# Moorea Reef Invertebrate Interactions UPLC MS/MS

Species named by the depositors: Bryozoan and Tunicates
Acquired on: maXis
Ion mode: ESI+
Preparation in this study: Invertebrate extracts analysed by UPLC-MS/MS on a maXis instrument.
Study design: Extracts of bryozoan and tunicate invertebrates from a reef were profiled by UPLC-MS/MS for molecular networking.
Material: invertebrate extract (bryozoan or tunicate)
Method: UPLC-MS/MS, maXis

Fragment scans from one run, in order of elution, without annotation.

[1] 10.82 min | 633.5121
m/e|RelativeIntensity %
47.0156|7.1
90.9819|7.7
152.9456|9.2
158.9648|8.0
211.1095|9.2
223.0975|6.6
226.9514|100.0
230.9368|7.8
333.2315|8.0
337.2410|6.9
371.2982|8.6
499.3804|7.1
630.5660|6.8
630.7411|8.8
631.4152|10.2
631.5116|6.8
631.5685|9.7
633.5053|31.1

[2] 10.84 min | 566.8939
m/e|RelativeIntensity %
81.1172|8.7
151.9217|6.8
158.9634|42.6
159.9709|7.8
160.9687|8.5
168.2125|6.8
226.9515|100.0
264.2682|6.8
277.2140|7.3
283.2578|18.5
284.2946|36.4
285.2957|16.0
311.2901|29.7
312.3287|15.4
313.3339|9.0
362.9413|7.3
534.3339|7.2
565.2933|7.7

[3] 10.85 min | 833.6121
m/e|RelativeIntensity %
184.0748|73.1
221.1383|19.7
226.9540|78.9
235.1266|38.9
236.1375|22.1
275.2042|20.7
279.1845|21.2
349.2388|22.1
362.9241|100.0
426.1533|21.6
430.9197|44.2
534.2419|23.1
566.8961|28.4
618.5331|20.2
619.5389|21.6
619.5922|23.6
830.5671|31.7
831.6679|30.8

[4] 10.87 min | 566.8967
m/e|RelativeIntensity %
105.0135|7.8
115.1441|8.3
137.0561|7.1
158.9633|30.0
178.9846|7.8
226.9518|100.0
227.9513|11.1
240.2573|7.7
283.2625|15.2
284.2942|19.6
285.2994|27.6
309.1471|9.3
311.2915|17.0
319.3719|7.1
362.9332|8.6
503.2424|8.6
534.3208|7.5
564.4102|7.8

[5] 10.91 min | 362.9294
m/e|RelativeIntensity %
71.9682|13.6
80.9362|14.0
90.9766|24.6
124.0426|16.3
158.9639|100.0
158.9860|17.8
207.0913|16.7
226.9508|58.3
227.9508|17.8
235.0806|14.0
277.1405|14.0
295.2030|15.9
300.1238|16.7
317.1636|15.1
343.1871|15.5
361.1655|18.2
361.2018|17.8
361.2629|50.0

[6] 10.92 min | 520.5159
m/e|RelativeIntensity %
107.0426|25.5
109.1041|21.9
151.0719|25.0
158.9659|39.3
264.2640|100.0
265.2763|63.8
266.2695|26.5
282.2826|27.1
315.1796|23.0
316.2398|25.5
378.2360|31.6
385.1814|28.6
399.2099|24.0
409.2147|24.5
455.2764|22.4
517.2261|28.1
517.2734|26.0
518.2643|29.6

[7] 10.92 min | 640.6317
m/e|RelativeIntensity %
216.9226|31.0
311.2953|100.0
312.3246|61.2
321.7887|37.2
325.1656|43.4
338.3481|41.1
347.2560|34.9
362.9935|38.8
371.1788|37.2
375.3597|33.3
383.2191|32.6
451.8326|36.4
522.5229|34.9
554.8707|33.3
606.8834|42.6
607.8882|38.8
623.5031|34.1
638.5908|39.6

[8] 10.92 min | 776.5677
m/e|RelativeIntensity %
104.1142|22.2
133.1006|25.1
163.1432|20.8
298.9134|21.3
305.2763|25.6
354.3039|21.7
374.2930|22.7
385.2732|100.0
386.2786|21.7
391.2385|21.7
392.2866|35.7
435.1543|23.7
510.2656|20.8
527.4402|22.7
627.5988|22.7
708.5548|21.3
773.5627|27.5
774.5480|31.4

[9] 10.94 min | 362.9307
m/e|RelativeIntensity %
111.0009|24.1
123.0457|25.1
133.0594|12.8
158.9637|100.0
183.0436|17.9
217.0459|19.0
226.9612|21.0
301.2106|9.7
303.1814|21.5
345.1951|18.5
361.2151|20.5
361.2509|27.2

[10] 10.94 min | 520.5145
m/e|RelativeIntensity %
96.0807|32.9
135.1069|35.6
221.1144|34.9
252.2701|59.1
262.2505|30.2
264.2670|100.0
265.2705|48.3
282.2789|31.5
292.1188|42.9
337.1715|36.2
443.7774|36.2
477.2997|31.5
500.4777|69.8
501.4984|48.3
517.3801|34.9
518.4353|45.6
518.8248|30.9
518.9471|42.3

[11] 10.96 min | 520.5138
m/e|RelativeIntensity %
91.0541|30.7
137.0373|38.5
223.1274|28.3
252.2791|28.3
262.2520|56.6
263.1248|26.5
263.2581|52.4
264.2657|100.0
282.2791|45.8
319.1369|29.5
334.3028|27.1
375.3837|30.1
500.4785|86.8
501.4799|35.5
517.3450|25.9
517.4626|30.7
518.2521|33.1
518.4949|46.4

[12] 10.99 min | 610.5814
m/e|RelativeIntensity %
151.1527|19.0
174.9387|22.3
187.1593|21.9
216.1267|19.0
224.1770|21.5
237.1315|18.6
249.1107|20.7
270.9756|41.7
283.2628|100.0
284.2680|35.1
284.2926|19.4
299.0637|25.2
352.3675|22.3
357.0762|22.7
539.4994|24.0
607.5210|38.4
608.6016|28.9
610.5723|23.6

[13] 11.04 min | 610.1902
m/e|RelativeIntensity %
79.8857|16.3
167.0599|20.4
181.0815|18.0
239.0938|31.0
243.9825|20.4
281.0499|19.0
283.2615|100.0
284.2675|25.5
284.2983|28.2
285.0091|30.6
298.2728|18.0
299.0589|40.5
338.9519|20.8
355.0713|62.6
356.0682|16.7
356.3734|18.4
359.0781|20.1
420.9936|18.7

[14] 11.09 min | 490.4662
m/e|RelativeIntensity %
158.9612|29.4
175.0706|23.7
226.9463|23.7
230.9371|23.2
240.9173|27.1
244.1263|23.2
261.1349|27.1
301.2042|23.7
335.1809|25.4
403.1111|23.2
417.2172|30.5
432.2810|25.4
432.4009|25.4
447.3047|26.6
459.2843|35.0
474.7836|32.2
482.8482|28.8
490.4608|100.0

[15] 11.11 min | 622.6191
m/e|RelativeIntensity %
207.1741|20.0
216.9194|23.0
226.9522|71.5
245.1518|21.0
272.9378|25.0
311.2930|47.5
312.3150|27.0
336.3280|33.0
338.3384|70.5
339.3398|39.0
349.2264|22.5
367.3449|20.0
483.3270|21.0
555.3809|20.5
619.5173|27.0
619.5865|35.5
620.4022|22.5
622.6117|100.0

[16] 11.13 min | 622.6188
m/e|RelativeIntensity %
226.9467|61.3
237.1891|32.5
288.6912|31.2
298.9128|33.8
311.2934|73.8
312.2920|28.7
313.3167|28.7
338.3393|100.0
338.3717|29.4
340.4067|30.6
366.9065|31.2
581.4358|33.1
592.6835|31.2
599.9445|33.1
619.5749|35.0
620.3810|30.0
620.4216|35.6
620.5303|41.2

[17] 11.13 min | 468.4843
m/e|RelativeIntensity %
129.9888|18.6
172.1161|39.5
177.8837|18.6
202.2113|21.9
202.2339|26.0
212.2357|46.5
213.2397|22.8
226.9545|19.5
230.2464|100.0
231.2526|34.0
239.1044|20.9
248.1379|21.9
258.2842|19.5
283.2609|23.7
287.0377|21.4
326.2707|18.6
338.9038|19.5
451.2106|22.3

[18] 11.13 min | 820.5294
m/e|RelativeIntensity %
153.1715|51.0
158.9631|39.2
184.0765|72.6
200.9434|47.1
312.1637|52.0
362.9181|39.2
415.9365|52.0
437.1848|40.2
616.6523|52.0
751.5599|52.0
757.5073|100.0
758.5056|60.8
759.5206|46.1
787.0270|42.2
802.6492|46.1
817.6150|40.2
817.7991|43.1
820.5259|94.1

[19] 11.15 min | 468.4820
m/e|RelativeIntensity %
65.9011|20.3
123.0434|20.3
140.0758|21.3
158.9659|26.6
184.1996|23.2
202.2143|41.6
203.2170|20.3
212.2391|25.1
213.2386|23.7
223.1299|22.2
230.2451|100.0
231.2449|21.3
258.2783|20.8
283.2679|40.6
284.2583|24.2
285.2685|20.8
407.2176|23.2
438.8132|22.7

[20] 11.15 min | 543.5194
m/e|RelativeIntensity %
133.1075|20.2
133.9924|19.8
135.0022|13.6
180.9826|17.9
256.2557|25.3
268.9539|19.5
270.9767|23.0
283.2631|17.9
341.1527|18.3
374.4124|17.1
451.2664|19.8
478.5036|21.4
483.4676|14.4
529.2461|14.8
540.3217|16.0
540.5289|17.5
541.4041|14.8
543.5117|100.0

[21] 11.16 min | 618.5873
m/e|RelativeIntensity %
158.9648|19.9
163.0010|21.9
213.2705|18.4
251.1804|18.8
310.7798|20.7
311.2921|30.1
312.3255|80.5
314.3257|20.3
323.1746|19.9
331.1911|41.8
332.1935|19.9
338.3415|22.7
357.1737|21.9
435.8849|19.1
469.1951|18.8
478.1425|18.8
534.8431|19.5
618.5812|100.0

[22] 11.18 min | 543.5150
m/e|RelativeIntensity %
123.1183|25.1
132.9903|38.5
135.0049|30.7
228.0557|24.0
253.0628|23.5
257.2657|46.9
274.2638|22.4
283.2541|36.9
297.1676|24.6
351.1248|24.0
359.2626|27.9
371.1555|22.4
411.2407|25.7
412.8314|22.4
527.3347|26.2
540.4599|26.8
540.5453|30.2
543.5107|100.0

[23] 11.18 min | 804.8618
m/e|RelativeIntensity %
140.0498|18.5
184.0708|100.0
226.9491|91.9
227.9566|20.8
294.9344|18.2
410.8052|21.6
430.9175|19.7
484.4472|17.4
498.9012|17.4
530.2482|17.8
601.0369|22.8
665.5439|20.1
672.4425|18.2
737.5261|18.9
737.5671|18.9
738.5560|18.5
745.5073|19.3
747.5125|19.3

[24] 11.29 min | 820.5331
m/e|RelativeIntensity %
146.9827|47.9
156.1320|36.1
161.1092|32.8
184.0701|42.8
216.9334|41.2
226.9465|84.9
228.9452|31.9
256.2677|31.9
341.3134|37.8
465.2118|32.8
570.8416|34.4
685.4434|100.0
755.5425|35.3
755.6224|42.8
816.6311|33.6
817.5903|34.4
817.6787|56.3
820.5271|84.0

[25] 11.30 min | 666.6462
m/e|RelativeIntensity %
158.9691|31.1
226.9521|74.6
283.2627|38.4
284.2641|27.1
294.9329|43.5
298.9044|24.9
311.2961|50.3
362.9224|57.6
367.0699|29.9
397.2004|32.2
447.3694|25.4
495.2642|45.8
495.3373|30.5
551.3281|34.5
607.4060|25.4
627.4160|33.3
662.6210|26.0
666.6407|100.0

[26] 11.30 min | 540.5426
m/e|RelativeIntensity %
108.9356|43.0
133.0084|41.3
135.0147|43.0
158.9690|41.3
200.9544|49.6
232.9289|54.5
249.2542|37.2
256.2585|66.1
282.2790|52.9
284.2926|100.0
285.2939|42.1
288.1606|38.8
311.2815|37.2
348.8394|47.9
357.2478|38.8
471.7779|43.0
522.5236|86.8
523.5293|70.3

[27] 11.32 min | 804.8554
m/e|RelativeIntensity %
144.1750|48.2
163.1098|51.8
184.0711|79.5
226.9475|81.9
242.9236|47.0
263.1235|45.8
362.9236|69.9
395.1181|57.8
430.9189|66.2
568.9139|49.4
627.8844|54.2
733.5739|57.8
738.5166|55.4
800.5591|87.9
800.6829|60.2
801.5607|83.1
802.5427|89.1
802.5970|100.0

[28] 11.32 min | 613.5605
m/e|RelativeIntensity %
181.0810|52.1
200.1404|54.9
226.9517|56.3
227.9321|47.9
239.0936|53.5
270.9793|63.4
274.2797|54.9
283.2638|71.8
298.9113|53.5
312.3326|52.1
339.0536|53.5
343.1531|100.0
384.0828|57.8
547.4680|57.8
591.1537|62.0
610.3114|57.8
610.5768|57.8
611.5767|74.7

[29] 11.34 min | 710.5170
m/e|RelativeIntensity %
177.1577|37.9
226.9526|67.7
276.9348|38.7
368.8712|46.0
507.1202|43.5
536.7852|37.9
544.8472|38.7
556.4976|62.9
557.5234|56.5
574.5059|100.0
575.5272|39.5
576.5114|40.3
607.3862|85.5
628.9523|37.1
663.4499|66.2
668.4663|40.3
706.6141|37.1
708.5314|38.7

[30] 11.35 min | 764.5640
m/e|RelativeIntensity %
135.1204|65.6
164.0111|81.7
219.9324|53.8
226.9507|100.0
261.1659|50.5
289.1376|52.7
327.1947|66.7
362.9261|85.0
396.1157|51.6
489.8730|49.5
566.8813|65.6
570.8757|52.7
624.5432|54.9
627.5355|49.5
627.5623|48.4
721.5095|67.8
761.8658|82.8
764.5645|54.9
